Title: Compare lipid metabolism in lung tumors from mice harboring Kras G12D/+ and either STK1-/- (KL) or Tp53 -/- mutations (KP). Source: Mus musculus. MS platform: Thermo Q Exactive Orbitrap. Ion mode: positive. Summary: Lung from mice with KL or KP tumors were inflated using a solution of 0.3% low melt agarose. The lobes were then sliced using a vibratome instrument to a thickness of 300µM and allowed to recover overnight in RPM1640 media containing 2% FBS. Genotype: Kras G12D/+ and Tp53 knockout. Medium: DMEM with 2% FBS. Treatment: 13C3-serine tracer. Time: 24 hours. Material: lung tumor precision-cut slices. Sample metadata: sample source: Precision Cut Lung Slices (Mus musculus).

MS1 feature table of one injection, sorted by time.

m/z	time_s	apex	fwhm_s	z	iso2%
915.595	696	5.9e6	6	1	-
718.577	696	5.8e6	6	-	-
720.584	696	5.5e6	5	-	-
715.566	696	4.4e6	5	-	-
1436.069	696	3.9e6	7	1	-
731.621	696	3.5e6	6	1	80
713.560	696	2.8e6	7	-	-
815.486	696	2.8e6	7	-	-
1424.109	696	1.6e6	5	1	-
802.477	696	1.1e6	5	-	-
764.543	696	9.9e5	5	-	-
1437.153	696	9.8e5	4	-	-
1571.108	696	9.6e5	5	-	-
715.742	696	9.5e5	6	-	-
697.509	696	9.1e5	3	-	-
1444.037	696	8.2e5	4	1	-
745.498	696	8.0e5	5	-	-
772.547	696	7.2e5	7	-	-
1536.100	696	5.7e6	6	1	-
727.607	696	2.0e6	7	-	-
1427.121	696	1.3e6	5	1	-
750.564	696	8.1e5	7	-	-
701.560	696	7.6e5	5	-	-
1522.092	696	7.2e5	2	-	-
1497.094	697	5.3e6	5	1	-
714.563	697	3.8e6	6	-	-
1474.084	697	2.2e6	4	1	-
860.314	697	1.4e6	6	-	-
1621.127	697	1.2e6	4	1	-
1775.019	697	1.2e6	10	1	87
1483.094	697	1.1e6	3	-	-
678.506	697	8.6e5	5	-	-
822.982	697	8.4e5	4	-	-
765.586	697	8.2e5	6	-	-
1439.159	697	6.2e5	5	-	-
1510.137	697	6.2e5	5	-	-
817.569	698	4.0e6	9	-	-
512.197	698	3.7e6	8	1	-
728.611	698	2.0e6	7	-	-
1628.962	698	1.8e6	7	1	67
1445.078	698	7.9e5	3	-	-
720.495	698	4.9e6	6	1	-
888.013	698	3.7e6	6	2	-
1263.830	698	2.3e6	6	1	-
917.601	698	1.2e6	4	-	-
805.979	698	1.1e6	4	-	-
725.511	698	6.6e5	4	-	-
794.590	699	5.7e6	6	1	-
1496.091	699	5.4e6	5	-	-
1450.085	699	4.3e6	5	1	45
814.984	699	3.0e6	5	1	-
737.640	699	1.2e6	8	-	-
1484.099	699	1.1e6	5	-	-
1568.121	699	9.1e5	3	-	-
676.528	699	8.0e5	3	-	-
1396.073	699	8.0e5	3	-	-
1587.122	699	7.8e5	5	1	-
1283.293	699	7.5e5	4	-	-
933.849	699	6.9e5	6	-	-
1495.062	699	6.7e5	3	-	-
802.559	699	6.2e5	3	-	-
815.561	699	3.5e6	5	1	-
777.564	699	3.4e6	6	1	-
705.526	699	1.0e6	5	-	-
766.594	699	1.0e6	4	1	-
997.797	699	1.0e6	3	-	-
1470.054	699	7.5e5	2	-	-
657.235	700	6.1e6	6	1	9
736.584	700	6.0e6	6	1	-
664.491	700	5.8e6	5	1	-
690.544	700	4.8e6	12	-	-
1580.111	700	4.1e6	5	1	75
641.303	700	3.7e6	5	1	-
972.734	700	2.3e6	6	1	-
929.835	700	1.7e6	6	1	-
881.589	700	1.4e6	4	1	-
1563.116	700	1.1e6	14	-	-
774.564	700	1.0e6	6	-	-
850.767	700	8.4e5	6	-	-
1605.109	700	8.3e5	3	-	-
726.507	700	1.7e6	4	1	-
857.638	700	1.3e6	5	1	-
802.595	700	1.1e6	4	-	-
837.595	700	1.1e6	6	-	-
828.551	700	1.0e6	4	1	-
901.786	700	7.1e5	4	-	-
714.542	701	4.8e6	7	1	-
818.570	701	3.4e6	6	1	-
678.544	701	2.2e6	4	1	-
891.595	701	2.0e6	6	1	-
702.506	701	1.4e6	6	-	-
542.541	701	1.2e6	4	-	-
861.810	701	8.4e5	4	-	-
599.503	701	7.9e5	5	-	-
934.822	701	7.7e5	3	-	-
631.566	701	6.4e6	5	1	-
908.622	701	3.3e6	4	1	-
524.530	701	2.3e6	4	-	-
672.495	701	2.1e6	5	1	-
788.560	701	1.6e6	5	1	-
798.599	701	9.6e5	4	-	-
1555.079	701	8.6e5	2	-	-
716.558	702	6.1e6	8	1	-
1476.098	702	1.9e6	8	1	37
1573.125	702	9.6e5	7	-	-
1461.137	702	8.6e5	4	1	-
1429.046	702	1.5e6	4	-	-
1472.109	702	1.3e6	3	-	-
733.957	702	1.0e6	5	-	-
788.580	702	8.2e5	3	-	-
742.585	702	7.7e5	3	-	-
795.574	703	4.3e6	12	1	-
1435.122	703	3.5e6	6	1	-
743.541	703	9.7e5	8	-	-
1466.909	703	9.3e5	4	-	-
1518.126	703	9.3e5	4	-	-
1446.089	703	8.6e5	6	1	-
840.574	703	6.7e6	12	1	-
858.585	703	2.2e6	12	-	-
770.510	703	2.1e6	8	-	-
1448.104	703	1.7e6	3	1	-
1472.066	703	1.4e6	4	-	-
1545.092	703	9.1e5	4	1	85
698.512	704	6.4e6	6	1	-
746.512	704	2.1e6	7	-	-
1497.071	704	1.4e6	3	-	-
748.606	704	1.2e6	4	-	-
749.609	704	1.1e6	8	-	-
743.591	704	8.3e5	7	-	-
911.779	704	7.5e5	6	-	-
1430.057	704	1.1e6	6	-	-
1473.111	704	1.0e6	5	-	-
737.568	705	2.0e6	9	-	-
1424.060	705	1.8e6	7	-	-
745.596	705	1.4e6	7	1	-
751.526	705	1.0e6	3	-	-
842.581	705	1.9e6	12	-	-
704.594	705	1.3e6	4	-	-
727.574	705	1.3e6	6	-	-
747.513	705	1.3e6	6	-	-
712.489	705	8.6e5	5	-	-
751.617	705	8.2e5	4	-	-
1572.121	705	8.1e5	4	-	-
737.389	705	7.6e5	6	-	-
856.584	706	3.8e6	9	1	-
723.023	706	1.7e6	6	-	-
742.271	706	1.7e6	6	-	-
772.575	706	1.6e6	7	-	-
724.004	706	8.7e5	6	-	-
1422.053	706	5.9e6	5	1	-
973.796	706	2.9e6	5	1	-
901.786	706	1.5e6	6	-	-
932.846	706	1.2e6	7	-	-
925.787	706	1.1e6	11	-	-
820.606	706	1.0e6	5	-	-
1480.059	706	8.7e5	6	1	-
995.789	707	2.2e6	6	-	-
1454.060	707	1.5e6	4	-	-
843.584	707	4.4e6	12	1	-
822.601	707	3.4e6	5	1	-
970.786	707	3.1e6	6	-	-
849.764	707	3.0e6	7	-	-
549.488	707	2.6e6	6	1	-
702.587	707	1.7e6	6	-	-
847.758	707	1.3e6	5	-	-
908.770	707	1.3e6	4	-	-
738.660	707	1.2e6	4	-	-
860.806	707	1.2e6	8	-	-
1498.121	707	1.1e6	3	-	-
859.588	707	1.1e6	13	-	-
885.804	707	9.5e5	4	-	-
816.538	707	7.2e5	5	-	-
920.770	708	5.1e6	6	1	28
923.780	708	4.6e6	8	1	-
762.601	708	2.0e6	5	1	-
689.566	708	1.9e6	3	-	-
837.597	708	1.5e6	3	-	-
972.791	708	1.3e6	3	-	-
896.770	708	5.8e6	14	-	-
742.574	708	3.4e6	5	-	-
816.574	708	1.6e6	10	-	-
702.543	708	1.4e6	8	-	-
912.784	708	1.3e6	5	-	-
881.791	708	9.7e5	5	-	-
880.787	708	7.9e5	3	-	-
994.785	709	2.5e6	6	-	-
812.675	709	1.9e6	6	1	-
725.531	709	1.3e6	5	-	-
883.797	709	1.0e6	4	-	-
827.617	709	1.0e6	5	-	-
524.504	709	9.3e5	5	-	-
531.462	709	8.8e5	16	-	-
828.551	710	5.6e6	4	1	-
768.553	710	3.0e6	4	-	-
1512.102	710	2.5e6	4	1	-
747.601	710	2.3e6	6	-	-
971.789	710	2.0e6	7	-	-
704.559	710	2.0e6	5	-	-
506.493	710	1.9e6	4	1	-
554.514	710	1.8e6	3	-	-
556.530	710	1.4e6	6	-	-
997.795	710	1.3e6	7	-	-
1596.120	710	1.2e6	3	-	-
837.522	710	7.9e5	5	-	-
1496.067	710	5.0e6	3	1	-
814.575	710	2.4e6	4	1	-
748.584	710	1.4e6	3	-	-
729.526	710	8.1e5	4	-	-
1526.114	711	6.0e6	3	1	44
1570.083	711	2.6e6	4	1	-
1472.067	711	1.9e6	12	-	-
786.503	711	1.9e6	4	-	-
1573.127	711	1.6e6	5	-	-
743.577	711	1.5e6	5	-	-
815.554	711	1.0e6	4	-	-
743.539	711	1.0e6	4	-	-
1529.040	711	1.6e6	3	-	-
1484.068	711	1.5e6	4	-	-
1555.080	711	1.4e6	5	-	-
520.509	711	9.4e5	4	-	-
1481.125	712	2.8e6	4	-	-
623.503	713	1.5e6	7	-	-
1552.130	713	1.1e6	4	1	-
1472.108	714	3.6e6	4	1	-
768.814	714	7.5e5	7	-	-
1448.106	714	5.7e6	5	1	-
772.528	715	5.8e6	7	1	-
1473.070	715	2.1e6	4	-	-
1504.037	715	2.1e6	5	1	-
1531.087	715	1.5e6	5	-	-
1460.065	715	1.3e6	6	1	-
752.560	715	1.3e6	6	-	-
1480.077	715	9.9e5	6	-	-
599.478	715	7.7e5	6	-	-
1480.038	716	6.4e6	5	1	44
781.556	716	5.8e6	9	-	-
762.504	716	2.8e6	7	1	-
1434.045	716	1.3e6	4	-	-
763.585	716	1.2e6	8	-	-
1450.120	716	6.3e6	6	1	41
575.504	716	5.0e6	6	1	-
599.503	716	4.7e6	6	1	-
1432.037	716	3.6e6	5	-	-
816.591	716	1.8e6	12	-	-
608.569	716	6.5e5	6	-	-
738.505	717	2.2e6	6	-	-
1506.088	717	1.9e6	4	1	61
835.594	717	1.7e6	3	-	-
796.524	717	1.6e6	8	-	-
1530.086	717	1.4e6	5	-	-
699.516	717	8.9e5	5	-	-
1482.089	717	8.5e5	2	-	-
745.556	717	8.4e5	4	-	-
714.541	717	8.0e5	7	-	-
628.538	717	6.4e5	7	-	-
842.626	717	2.9e6	6	1	-
750.534	717	2.3e6	3	-	-
1572.105	717	1.6e6	8	-	-
781.621	717	1.5e6	8	-	-
1448.068	717	1.1e6	10	1	-
1464.042	717	1.0e6	4	1	73
649.519	717	8.1e5	4	-	-
710.512	718	4.4e6	6	1	-
1433.040	718	3.1e6	4	-	-
754.574	718	2.7e6	6	1	-
648.496	718	2.1e6	6	1	-
882.601	718	2.0e6	6	1	-
816.573	718	1.1e6	4	-	-
1424.106	718	9.4e5	4	-	-
814.559	718	8.8e5	8	-	-
840.555	718	8.2e5	9	-	-
686.512	718	7.4e5	3	-	-
744.610	718	7.1e5	4	-	-
1548.098	718	5.2e6	6	1	-
1505.135	718	4.6e6	6	-	-
769.594	718	2.2e6	6	-	-
900.784	718	1.6e6	11	-	-
607.566	718	1.4e6	7	-	-
1546.161	718	1.2e6	6	-	-
833.638	718	1.1e6	5	-	-
1187.751	718	1.0e6	5	1	-
1640.164	718	1.0e6	4	-	-
800.579	718	9.6e5	5	-	-
575.481	718	7.0e5	8	-	-
1532.106	718	7.0e5	4	-	-
1525.101	719	6.2e6	6	-	-
896.770	719	3.6e6	9	-	-
1506.050	719	2.0e6	6	1	-
1509.162	719	2.0e6	4	1	51
750.596	719	1.9e6	5	-	-
730.574	719	1.5e6	5	-	-
698.595	719	1.2e6	8	-	-
1534.166	719	9.9e5	6	-	-
885.806	719	9.7e5	6	-	-
877.778	719	9.6e5	8	-	-
1462.084	719	9.2e5	4	1	-
1487.088	719	9.1e5	4	-	-
1616.163	719	4.2e6	4	1	54
1528.130	719	3.3e6	7	1	-
1554.146	719	3.1e6	5	1	50
1483.052	719	1.9e6	9	-	-
1535.177	719	1.7e6	5	1	51
1559.178	719	1.1e6	5	1	-
1557.104	719	9.2e5	5	-	-
1490.059	719	7.0e5	4	-	-
830.567	720	3.6e6	6	1	-
1574.111	720	3.0e6	4	1	56
1474.124	720	2.9e6	8	1	96
712.528	720	2.1e6	5	1	-
996.793	720	1.4e6	7	-	-
711.560	720	1.1e6	5	-	-
975.802	720	1.1e6	6	-	-
700.572	720	1.0e6	7	-	-
932.847	720	8.7e5	5	-	-
839.553	720	7.6e5	8	-	-
861.809	720	6.9e5	4	-	-
880.789	720	6.9e5	8	-	-
823.748	721	6.4e6	9	-	-
768.590	721	5.7e6	5	-	-
816.494	721	3.6e6	5	-	-
970.785	721	3.3e6	8	1	-
625.519	721	2.8e6	6	1	-
1533.161	721	1.5e6	5	-	-
1498.123	721	1.3e6	6	-	-
816.995	721	1.1e6	5	-	-
1631.982	721	1.1e6	7	-	-
837.548	721	9.5e5	5	-	-
836.543	721	9.1e5	8	-	-
909.773	721	7.2e5	5	-	-
878.781	721	7.2e5	5	-	-
770.597	721	7.1e5	3	-	-
901.787	721	6.6e5	4	-	-
788.519	721	2.2e6	5	1	-
1777.036	721	1.9e6	5	1	39
952.736	721	1.6e6	5	1	-
911.780	721	1.4e6	6	-	-
894.755	721	9.3e5	7	-	-
883.798	721	8.5e5	7	-	-
884.802	721	8.3e5	5	-	-
1550.112	722	6.6e6	5	1	37
920.770	722	6.5e6	10	1	29
1530.146	722	5.3e6	5	1	-
1526.108	722	4.5e6	7	1	-
1508.065	722	3.3e6	5	1	51
1532.066	722	2.5e6	4	1	64
928.833	722	1.8e6	8	1	-
1265.846	722	1.8e6	6	1	-
1512.099	722	1.6e6	5	1	-
931.843	722	1.4e6	5	-	-
1462.122	722	1.2e6	5	1	52
726.544	722	1.2e6	4	-	-
844.588	722	7.7e5	4	-	-
526.520	722	6.7e5	3	-	-
954.803	722	6.4e5	3	-	-
603.535	722	6.2e5	9	-	-
512.197	722	6.0e6	5	1	8
923.780	722	5.8e6	10	1	24
704.522	722	4.3e6	5	1	-
710.557	722	4.1e6	5	-	-
719.605	722	4.0e6	4	1	18
994.785	722	3.8e6	8	1	-
815.992	722	3.6e6	4	-	-
889.021	722	2.8e6	5	2	-
788.597	722	2.6e6	6	-	-
897.773	722	2.5e6	9	1	-
632.509	722	2.4e6	4	1	-
829.502	722	2.2e6	5	2	-
1484.062	722	2.1e6	3	1	-
997.796	722	1.7e6	10	1	28
815.553	722	1.2e6	5	-	-
734.966	722	9.4e5	5	-	-
1656.995	722	8.3e5	4	1	-
1642.175	722	8.2e5	5	-	-
762.528	722	7.7e5	6	-	-
817.497	722	7.4e5	4	-	-
868.642	722	7.1e5	3	-	-
657.235	723	3.1e6	4	1	-
902.029	723	2.6e6	3	2	-
601.519	723	2.4e6	5	1	-
522.597	723	2.0e6	10	-	-
974.750	723	1.8e6	5	-	-
736.528	723	1.2e6	4	-	-
1499.126	723	1.1e6	5	-	-
635.519	723	9.8e5	4	-	-
551.504	723	9.2e5	9	-	-
775.546	723	9.1e5	9	-	-
747.974	723	7.7e5	4	-	-
817.594	723	7.4e5	7	-	-
544.457	723	7.1e5	3	-	-
1416.042	723	7.1e5	3	-	-
846.754	723	4.1e6	8	-	-
973.796	723	3.0e6	10	1	-
1194.819	723	1.8e6	4	1	-
1291.862	723	1.6e6	5	1	37
1630.978	723	1.3e6	6	-	-
851.771	723	1.0e6	5	-	-
1632.985	723	9.5e5	5	-	-
848.761	723	9.2e5	8	-	-
1432.113	723	7.0e5	2	1	-
813.771	723	6.8e5	3	-	-
